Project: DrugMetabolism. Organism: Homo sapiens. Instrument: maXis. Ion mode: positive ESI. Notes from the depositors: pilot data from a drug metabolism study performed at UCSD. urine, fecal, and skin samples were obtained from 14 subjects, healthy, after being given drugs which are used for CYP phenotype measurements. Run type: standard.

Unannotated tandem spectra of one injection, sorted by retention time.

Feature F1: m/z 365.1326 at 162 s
peak_mz,INTENSITY
365.1353,100
324.8898,11
115.9584,8
260.0269,7
358.9556,6
274.9830,6
83.0176,5
222.8877,5
306.9535,5
299.8784,5
307.0020,5
317.1807,4
339.9654,4
363.1974,4
214.9627,4
320.9224,4
321.1363,4

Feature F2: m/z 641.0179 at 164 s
peak_mz,INTENSITY
602.0197,100
622.0321,83
309.1344,70
524.8427,68
374.1479,58
219.0911,57
603.0427,53
272.1175,51
525.7610,49
593.4222,47
171.0124,43
510.9535,43
340.9810,42
409.0381,42
338.9291,40
503.2510,40
517.7831,40
558.0061,40
592.0067,40
504.1615,38
603.4249,38
267.0749,34
453.8537,34
522.8865,34
527.9440,34
327.9986,32
353.9652,32
378.7887,32

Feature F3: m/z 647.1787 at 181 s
peak_mz,INTENSITY
333.0632,100
337.1040,91
334.0650,40
338.1091,21
644.0089,16
335.0589,15

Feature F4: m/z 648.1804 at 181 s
peak_mz,INTENSITY
337.1044,100
333.0638,89
334.0643,16
338.1057,11
335.0606,9
645.0228,4
339.1243,3
336.0612,3

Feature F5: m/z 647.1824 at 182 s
peak_mz,INTENSITY
337.1047,100
644.0074,90
333.0642,61
334.0674,34
645.0140,30
338.1015,24
335.0637,8
486.5602,7
356.9340,7
435.9177,7
520.7831,7
332.9786,7
406.9716,7
488.9051,6
172.9536,6
438.4535,6
548.9155,6
488.0546,6
504.9807,6
385.3139,5
574.3865,5
608.3146,5
383.0519,5
419.2980,5
609.9836,5
315.0597,5
375.8488,5
629.0683,5

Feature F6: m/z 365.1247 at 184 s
peak_mz,INTENSITY
199.0135,100
248.9796,100
362.8260,100
145.0426,96
196.9363,96
262.0604,96
342.0176,96
233.0502,78
243.1112,78
250.9069,78
263.1221,78

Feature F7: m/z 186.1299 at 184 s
peak_mz,INTENSITY
163.1129,100
181.1231,50
127.0963,15
75.0182,12
145.0964,12
181.9435,11
128.0931,10
163.9453,8
89.0363,8
144.9869,8
162.9816,8
177.9827,7
133.0695,6
182.1234,6
76.0218,5
120.9799,5
144.0369,5
161.9547,5

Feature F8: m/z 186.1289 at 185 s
peak_mz,INTENSITY
163.1124,100
181.1229,61
181.9492,23
145.1005,22
181.0234,12
127.0898,12
83.0768,11
75.0200,10
129.0751,7
168.0979,6
164.1094,6
125.1009,5
146.1113,5
93.0312,5
126.9525,5
163.0009,5
80.0143,5
113.0224,5
163.9414,5
183.1208,4
125.9785,4
163.9155,4
118.9370,4
157.0762,4
143.9882,3

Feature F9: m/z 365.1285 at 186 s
peak_mz,INTENSITY
194.9389,100
239.1649,100
320.9154,98
193.1389,88
102.0001,86
313.1659,65
319.1313,60
165.0676,56
294.9811,53
287.1899,51
306.7703,51
320.0883,51
145.0518,47
244.1568,47
321.8583,47
214.1428,44
306.9821,44
320.9905,44
321.1279,44
342.9865,44
243.0960,42
320.1191,37
363.1796,37

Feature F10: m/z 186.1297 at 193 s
peak_mz,INTENSITY
163.1134,100
186.1285,38
181.9506,24
181.1224,21
145.0968,14
182.1249,14
128.9504,12
146.9594,10
163.0072,9
97.0941,8
172.9763,7
89.0338,7
164.1151,7
121.0949,7
127.0824,7
84.9546,6
102.9674,6
117.0657,6

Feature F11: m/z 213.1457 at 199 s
peak_mz,INTENSITY
213.1451,100
191.0920,7
149.9314,6
167.0812,6
108.0676,6
84.9532,6
209.0992,6
125.9612,6
172.9545,5
209.0630,4
190.9302,4

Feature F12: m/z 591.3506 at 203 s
peak_mz,INTENSITY
278.1895,100
279.1885,18
233.1262,10
399.9187,9
533.6531,7
338.1068,7
337.1097,6
349.0627,6
191.0844,5
205.1021,5
529.1778,5
486.9515,5
547.2532,5
546.9937,5
545.6064,4
217.1073,4
298.8535,4
478.9984,4
491.1660,4
91.0497,4
577.8010,4
278.1421,4
445.1002,4
465.0432,4
508.7478,4
582.0013,4
133.9762,3
178.0739,3

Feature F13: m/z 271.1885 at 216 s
peak_mz,INTENSITY
271.1872,100
247.0294,9
215.0719,8
267.1303,8
201.0789,7
269.1946,6
235.1479,6

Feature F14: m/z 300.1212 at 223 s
peak_mz,INTENSITY
268.0964,100
269.0998,29
286.1125,16
184.1135,14
300.1197,11
298.1295,5
283.2262,4
298.3067,4
86.0342,4
289.0146,3

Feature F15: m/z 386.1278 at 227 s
peak_mz,INTENSITY
386.1299,100
229.1077,40
231.1187,19
293.9836,12
357.9148,11
181.0383,10
334.0121,10
358.1624,10
383.3578,9
157.0443,9
367.0674,8
369.1346,8
230.1136,8
215.0942,7
259.0993,6
171.1097,6
295.0725,6
354.9594,6

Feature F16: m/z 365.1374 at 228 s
peak_mz,INTENSITY
365.1363,100
277.9131,12
155.1011,9
341.0074,9
195.0025,8
332.6704,8
186.0354,7
194.9472,7
270.0070,7
251.0324,6
301.0041,6
233.0746,6
341.2288,6
217.0137,6
339.2271,6
120.0287,5
172.9838,5
329.1689,5

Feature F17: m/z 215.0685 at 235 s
peak_mz,INTENSITY
215.0707,100
204.0629,64
212.1076,43
84.9897,22
174.9551,22
183.0036,17
184.1087,16
190.0374,14
172.9211,10
194.0702,9

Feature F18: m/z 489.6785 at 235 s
peak_mz,INTENSITY
489.6787,100
342.1179,91
333.1138,23
268.0961,17
328.1021,14
343.1205,10
314.0875,5
334.1083,4
319.0983,3
276.0904,3

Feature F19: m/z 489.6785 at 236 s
peak_mz,INTENSITY
489.6783,100
342.1173,87
333.1141,22
328.1012,14
268.0966,14
343.1197,8
314.0859,5
319.0993,3
316.0860,3

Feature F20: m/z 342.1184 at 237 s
peak_mz,INTENSITY
342.1172,100
268.0963,29
333.1174,15
163.0677,13
269.0976,11
335.1043,10
204.0599,9
314.0652,9
249.9072,9
184.1109,8
319.0971,8
240.2227,8
316.0930,8
276.0865,7
324.1197,7
85.0557,7
333.7809,6
299.8912,6
319.1614,6
339.1888,6
282.9447,5
309.1231,5
330.0267,5
240.0676,5
294.0887,5
160.1109,5
318.9583,5
324.0409,5

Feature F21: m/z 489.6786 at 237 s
peak_mz,INTENSITY
489.6777,100
342.1162,65
333.1137,20
268.0964,8
487.0533,8
319.1041,8
328.0990,5
487.5621,3
343.1202,3
314.0849,3
334.1197,3
333.3076,2
370.0961,2
269.1017,2
344.1204,2

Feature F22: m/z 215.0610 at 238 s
peak_mz,INTENSITY
204.0669,100
213.0698,73
113.9554,55
184.0989,48
197.0321,48
145.9938,45
205.0586,43
164.0433,39
172.9538,36
190.0506,34
183.1040,31
174.9876,28
146.0597,25

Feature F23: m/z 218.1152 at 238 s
peak_mz,INTENSITY
218.1141,100
215.0686,99
204.0613,57
190.0958,26
213.0661,16
195.0473,15
195.0752,14
195.9812,12
181.1996,11
194.0436,8
199.0488,8
214.0690,8
129.1272,8
202.0550,7
190.0478,7
205.9504,7
188.1102,7
158.9664,6
206.0482,6
151.9321,6
188.9942,6
214.9313,6
160.9173,5
196.9143,5
178.9989,5

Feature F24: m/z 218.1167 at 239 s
peak_mz,INTENSITY
218.1167,100
204.0635,21
215.0674,15
190.0819,12
105.0249,6
206.0514,4
195.0486,4
208.8202,4
194.0018,3
201.0547,3
191.0870,3
199.0544,3
158.9005,3
129.1254,3
183.0334,3
190.1168,3
162.0874,2
188.0969,2
215.0226,2

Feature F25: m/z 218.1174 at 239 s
peak_mz,INTENSITY
218.1163,100
206.0649,18
195.0489,13
105.0276,9
204.0638,8
117.0311,7
106.0353,6
212.0904,6
179.9978,5
194.0086,5
141.1152,4
162.0911,4
215.0219,4
212.9509,4
197.0109,4
190.0821,3

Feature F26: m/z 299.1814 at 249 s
peak_mz,INTENSITY
299.1844,100
297.2379,10
120.9730,9
279.2344,8
279.1277,7
194.9476,6
253.0172,6
297.1213,5
137.0994,5
280.2337,5
284.9313,5
275.0108,4

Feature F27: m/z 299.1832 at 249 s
peak_mz,INTENSITY
299.1828,100
151.1043,6
215.1249,5
85.0914,5
240.0956,5
86.0939,5
282.2393,4
268.8942,4
297.2296,4
125.1334,4
293.8955,3
239.0879,3
280.0002,3

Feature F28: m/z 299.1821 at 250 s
peak_mz,INTENSITY
299.1831,100
253.1713,11
234.8189,7
260.0676,7
255.9871,6
260.1291,6
282.2832,5
297.2227,5
105.0656,5
297.2541,5
258.2639,4
249.9884,4
193.2019,4
165.0553,4
173.1245,4

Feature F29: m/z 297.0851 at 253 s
peak_mz,INTENSITY
281.0500,100
95.0796,94
221.0721,94
282.8881,89
177.0119,83
221.9579,83
254.2812,80
238.8409,74
215.9412,71
249.0099,69
263.0842,69
282.0562,69
167.0695,66
268.1056,63
277.0264,60
232.9724,57
241.0333,57
167.1770,54
209.0105,54
196.1967,49
195.0864,46
196.9526,46
284.0349,46

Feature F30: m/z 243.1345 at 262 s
peak_mz,INTENSITY
243.1336,100
177.9788,7
212.1092,7
201.0769,6
105.9463,4
203.0222,4
131.9673,3
